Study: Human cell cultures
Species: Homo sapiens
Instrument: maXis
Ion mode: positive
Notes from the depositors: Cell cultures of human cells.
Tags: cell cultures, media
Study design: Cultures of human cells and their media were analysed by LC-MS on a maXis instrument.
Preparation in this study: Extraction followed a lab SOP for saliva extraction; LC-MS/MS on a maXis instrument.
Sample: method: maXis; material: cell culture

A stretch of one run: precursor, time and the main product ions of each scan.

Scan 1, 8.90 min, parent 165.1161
124.090 (999)

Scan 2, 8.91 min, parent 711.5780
83.053 (371), 125.055 (347), 176.068 (333), 203.104 (343), 207.093 (333), 209.077 (333), 264.236 (333), 325.199 (314), 341.198 (675), 343.217 (747), 361.282 (409), 369.356 (999), 370.358 (480), 384.351 (319), 542.227 (304), 601.399 (300), 627.614 (357), 709.531 (556)

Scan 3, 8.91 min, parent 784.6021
179.088 (75), 184.076 (999), 191.104 (70), 313.275 (68), 365.336 (62), 367.330 (86), 369.354 (62), 370.355 (63), 385.341 (83), 449.266 (77), 496.331 (70), 575.484 (103), 578.529 (93), 667.482 (97), 716.517 (62), 780.520 (102), 782.194 (206), 782.573 (371)

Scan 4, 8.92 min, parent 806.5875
184.074 (999), 185.075 (66), 208.001 (20), 235.095 (26), 804.542 (22), 804.586 (22)

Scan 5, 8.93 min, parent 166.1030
107.066 (246), 148.091 (160), 149.090 (133), 166.099 (999)

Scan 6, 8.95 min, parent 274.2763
107.971 (920), 163.922 (683), 206.889 (657), 215.090 (710), 232.119 (999)

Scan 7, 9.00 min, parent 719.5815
101.072 (336), 111.115 (475), 161.136 (317), 184.072 (999), 273.000 (254), 306.149 (254), 318.977 (293), 351.218 (259), 387.030 (432), 492.303 (288), 532.501 (269), 555.278 (298), 577.509 (250), 588.441 (269), 704.572 (288), 717.543 (514), 717.590 (317), 717.677 (302)

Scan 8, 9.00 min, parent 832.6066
111.126 (90), 146.985 (92), 184.077 (999), 185.068 (115), 293.227 (109), 341.315 (118), 372.091 (85), 377.223 (99), 507.373 (168), 625.510 (94), 648.502 (85), 649.518 (121), 650.507 (190), 773.480 (158), 799.262 (103), 830.534 (281), 830.633 (132), 832.594 (524)

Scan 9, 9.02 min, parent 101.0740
100.079 (173), 100.113 (167), 101.073 (999)

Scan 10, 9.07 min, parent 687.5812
208.889 (493), 283.197 (553), 316.757 (789), 319.214 (776), 320.229 (668), 342.717 (445), 346.981 (378), 369.339 (999), 370.320 (573), 429.374 (472), 448.361 (500), 485.369 (432), 524.329 (432), 591.539 (452), 598.256 (459), 685.363 (526), 685.550 (493), 685.580 (425)

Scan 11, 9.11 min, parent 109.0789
109.077 (999)

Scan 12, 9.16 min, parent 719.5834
184.076 (999), 237.110 (466), 272.210 (832), 275.125 (474), 324.229 (483), 339.796 (474), 351.229 (650), 352.232 (541), 369.307 (558), 369.358 (474), 370.365 (741), 395.206 (533), 415.945 (533), 416.124 (516), 531.009 (633), 576.357 (799), 577.584 (516), 664.605 (607)

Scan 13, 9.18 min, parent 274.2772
256.197 (212), 274.274 (999)

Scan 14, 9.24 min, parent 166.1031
124.087 (164), 125.056 (157), 125.085 (139), 126.065 (80), 151.021 (262), 166.099 (999)

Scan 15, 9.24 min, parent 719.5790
184.086 (122), 187.119 (201), 191.186 (143), 215.131 (145), 271.109 (290), 310.329 (163), 328.918 (135), 351.176 (148), 351.226 (522), 421.236 (178), 455.055 (150), 507.366 (127), 549.414 (125), 601.268 (145), 631.637 (102), 709.188 (107), 717.574 (214), 719.571 (999)

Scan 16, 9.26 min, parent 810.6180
86.097 (55), 184.074 (999), 185.071 (215), 186.075 (41), 191.164 (54), 234.059 (39), 249.093 (39), 304.965 (45), 319.214 (36), 320.052 (33), 370.357 (32), 551.335 (37), 557.481 (33), 638.953 (36), 672.625 (69), 807.597 (41), 808.489 (37), 808.578 (212)

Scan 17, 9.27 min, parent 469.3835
154.090 (999), 166.044 (333), 183.142 (574), 284.822 (643), 319.227 (505), 352.150 (850), 447.185 (207), 467.252 (241)

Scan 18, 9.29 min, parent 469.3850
80.942 (102), 123.079 (112), 124.086 (155), 173.981 (100), 209.156 (124), 210.084 (107), 230.903 (110), 287.172 (100), 295.901 (110), 301.890 (135), 321.997 (30), 385.805 (61), 397.135 (105), 399.202 (65), 409.243 (137), 466.360 (97), 467.289 (65), 469.381 (999)

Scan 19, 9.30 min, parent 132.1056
86.099 (305), 87.102 (155), 118.027 (208), 132.104 (999)

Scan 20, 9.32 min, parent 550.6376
101.074 (84), 113.132 (81), 193.021 (195), 194.026 (107), 223.075 (90), 249.106 (87), 263.164 (112), 265.177 (71), 281.295 (85), 298.344 (189), 305.148 (327), 306.143 (90), 307.151 (126), 324.161 (67), 460.384 (94), 502.143 (95), 548.529 (109), 550.636 (999)

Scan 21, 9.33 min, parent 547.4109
113.130 (145), 165.016 (60), 166.083 (99), 193.010 (254), 197.121 (75), 275.180 (81), 298.346 (61), 303.107 (60), 305.138 (999), 306.142 (118), 322.106 (75), 323.146 (214), 324.147 (93), 341.051 (88), 351.236 (60), 404.015 (75), 418.273 (59), 545.377 (114)

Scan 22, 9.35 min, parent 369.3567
123.117 (781), 131.092 (999), 145.107 (762), 147.115 (563), 148.122 (653), 189.167 (534), 195.099 (623), 216.191 (742), 217.145 (554), 233.238 (682), 244.230 (613), 247.248 (643), 285.260 (534), 302.939 (880), 313.280 (465), 355.138 (534), 367.167 (722), 367.331 (752)

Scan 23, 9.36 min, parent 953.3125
299.062 (271), 319.169 (285), 374.082 (335), 422.997 (404), 543.502 (300), 551.400 (276), 559.516 (280), 619.549 (261), 629.457 (330), 730.493 (300), 784.652 (261), 846.966 (295), 882.607 (320), 893.711 (295), 949.713 (285), 950.694 (325), 951.522 (266), 953.306 (999)

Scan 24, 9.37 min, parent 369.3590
80.022 (278), 81.070 (256), 109.025 (245), 149.138 (377), 157.103 (307), 160.044 (318), 167.174 (395), 175.154 (293), 200.157 (329), 201.155 (245), 221.210 (245), 229.198 (337), 231.758 (253), 243.206 (282), 257.228 (238), 287.272 (318), 351.115 (322), 367.335 (999)

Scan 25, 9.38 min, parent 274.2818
109.108 (669), 190.117 (180), 238.197 (649), 239.130 (579), 255.224 (999)

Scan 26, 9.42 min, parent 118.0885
118.085 (999)

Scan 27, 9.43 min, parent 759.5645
87.996 (252), 101.071 (334), 170.029 (249), 177.111 (338), 184.076 (920), 217.127 (293), 290.129 (242), 320.243 (256), 336.235 (269), 357.171 (252), 359.022 (242), 389.200 (280), 483.301 (249), 673.512 (273), 681.940 (235), 757.545 (453), 757.653 (355), 759.557 (999)

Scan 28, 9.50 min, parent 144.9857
85.044 (111), 103.956 (97), 121.967 (999), 122.971 (87), 123.968 (219), 131.964 (79), 132.966 (120)

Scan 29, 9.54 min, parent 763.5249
101.074 (999), 184.899 (58), 198.029 (50), 216.175 (69), 259.047 (65), 333.205 (92), 359.206 (46), 369.351 (89), 386.775 (61), 433.284 (54), 537.721 (64), 663.456 (117), 674.475 (54), 693.521 (79), 759.533 (50), 760.571 (98), 760.685 (68), 761.573 (286)

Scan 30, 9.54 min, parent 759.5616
98.067 (208), 101.073 (451), 150.068 (217), 161.070 (289), 168.046 (292), 175.112 (295), 184.074 (837), 239.100 (214), 248.256 (425), 305.135 (211), 402.154 (198), 539.403 (360), 552.521 (282), 573.476 (318), 720.055 (260), 756.527 (464), 757.555 (311), 759.560 (999)

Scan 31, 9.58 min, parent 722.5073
383.145 (172), 439.200 (231), 440.195 (69), 495.266 (342), 496.267 (78), 551.335 (261), 552.331 (130), 553.340 (64), 607.390 (252), 608.378 (69), 608.406 (58), 663.451 (711), 664.449 (238), 665.475 (120), 685.435 (999), 685.556 (57), 686.432 (78), 722.515 (72)

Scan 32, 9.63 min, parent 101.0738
101.073 (999), 101.115 (144)

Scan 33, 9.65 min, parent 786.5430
87.061 (48), 123.096 (85), 124.088 (999), 125.075 (119), 125.089 (110), 126.079 (98), 215.997 (42), 440.207 (81), 495.265 (81), 551.340 (38), 558.288 (50), 601.449 (42), 607.394 (41), 617.435 (42), 663.458 (103), 664.469 (37), 709.484 (39), 783.187 (41)

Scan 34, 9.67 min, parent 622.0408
185.944 (485), 195.968 (556), 204.978 (384), 249.937 (597), 265.940 (461), 269.929 (745), 287.946 (999), 320.859 (408), 327.950 (396), 329.950 (550), 331.960 (479), 354.946 (449), 393.980 (691), 477.998 (898), 519.989 (426), 533.269 (437), 541.046 (443), 619.198 (449)

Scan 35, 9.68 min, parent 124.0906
123.093 (150), 123.919 (6), 124.040 (57), 124.089 (999)

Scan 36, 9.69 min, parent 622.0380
214.993 (299), 226.917 (309), 229.925 (338), 244.940 (478), 245.909 (338), 268.150 (357), 271.071 (309), 313.960 (468), 351.963 (463), 401.211 (362), 430.217 (371), 451.017 (323), 475.718 (410), 475.992 (410), 477.140 (420), 496.006 (314), 619.373 (999), 620.443 (304)

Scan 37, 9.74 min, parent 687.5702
137.138 (76), 180.874 (99), 287.268 (81), 301.007 (84), 317.207 (629), 318.222 (218), 319.214 (455), 320.221 (142), 369.344 (134), 382.212 (101), 385.335 (108), 498.297 (56), 537.484 (61), 642.970 (85), 669.488 (62), 685.440 (578), 685.552 (999), 687.565 (608)

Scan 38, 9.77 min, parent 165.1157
80.948 (129), 123.092 (177), 124.120 (240), 149.078 (177), 165.116 (999)

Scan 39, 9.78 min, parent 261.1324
78.070 (62), 200.116 (57), 261.129 (999)

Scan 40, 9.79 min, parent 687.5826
97.978 (60), 150.136 (61), 173.988 (121), 215.992 (65), 309.830 (62), 317.213 (680), 319.220 (386), 320.224 (50), 322.247 (75), 358.819 (80), 383.326 (56), 519.263 (50), 632.576 (59), 684.511 (54), 685.040 (71), 685.432 (472), 685.557 (999), 686.014 (51)

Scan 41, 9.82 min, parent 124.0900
123.091 (146), 123.965 (100), 124.038 (71), 124.089 (999)

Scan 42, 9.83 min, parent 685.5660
123.042 (174), 159.117 (166), 213.923 (110), 295.893 (150), 317.212 (999), 319.232 (334), 320.223 (172), 321.227 (105), 326.957 (89), 368.321 (92), 369.353 (92), 383.320 (92), 430.080 (108), 517.231 (119), 519.260 (97), 569.086 (93), 586.538 (140), 683.690 (108)

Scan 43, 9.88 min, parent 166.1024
148.088 (375), 166.101 (999)

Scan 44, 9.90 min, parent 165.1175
124.087 (155), 125.089 (128), 147.092 (212), 165.117 (999)

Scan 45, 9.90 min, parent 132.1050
86.098 (384), 100.929 (55), 111.021 (190), 132.104 (999)

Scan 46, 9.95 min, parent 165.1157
107.061 (118), 125.075 (144), 148.089 (204), 165.116 (999)

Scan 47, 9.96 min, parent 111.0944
98.010 (610), 100.013 (999), 111.095 (778)

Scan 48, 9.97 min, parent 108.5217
88.007 (522), 89.011 (879), 92.007 (760), 96.013 (999), 97.010 (679), 98.016 (731), 100.013 (649), 100.073 (89)

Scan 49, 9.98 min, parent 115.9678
98.954 (61), 115.966 (999)

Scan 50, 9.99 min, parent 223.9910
96.937 (237), 115.967 (234), 116.974 (237), 117.979 (169), 118.971 (161), 132.954 (171), 141.959 (667), 143.964 (152), 153.961 (349), 153.991 (44), 159.968 (147), 161.970 (768), 184.985 (999), 185.028 (223), 200.970 (645), 201.980 (193), 203.002 (226), 206.103 (237)

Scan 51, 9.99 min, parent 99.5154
79.019 (234), 87.007 (832), 88.006 (999), 88.023 (960), 89.002 (177), 90.011 (173), 90.948 (177), 97.012 (530), 97.033 (563), 98.010 (300)

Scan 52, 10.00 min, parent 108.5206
87.005 (401), 97.018 (702), 98.014 (999), 98.070 (182), 98.962 (552), 106.016 (671)

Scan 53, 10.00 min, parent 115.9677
92.949 (126), 115.968 (999)

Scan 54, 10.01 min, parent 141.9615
89.944 (658), 90.950 (999), 92.948 (777), 115.964 (563), 116.968 (507), 124.980 (753)
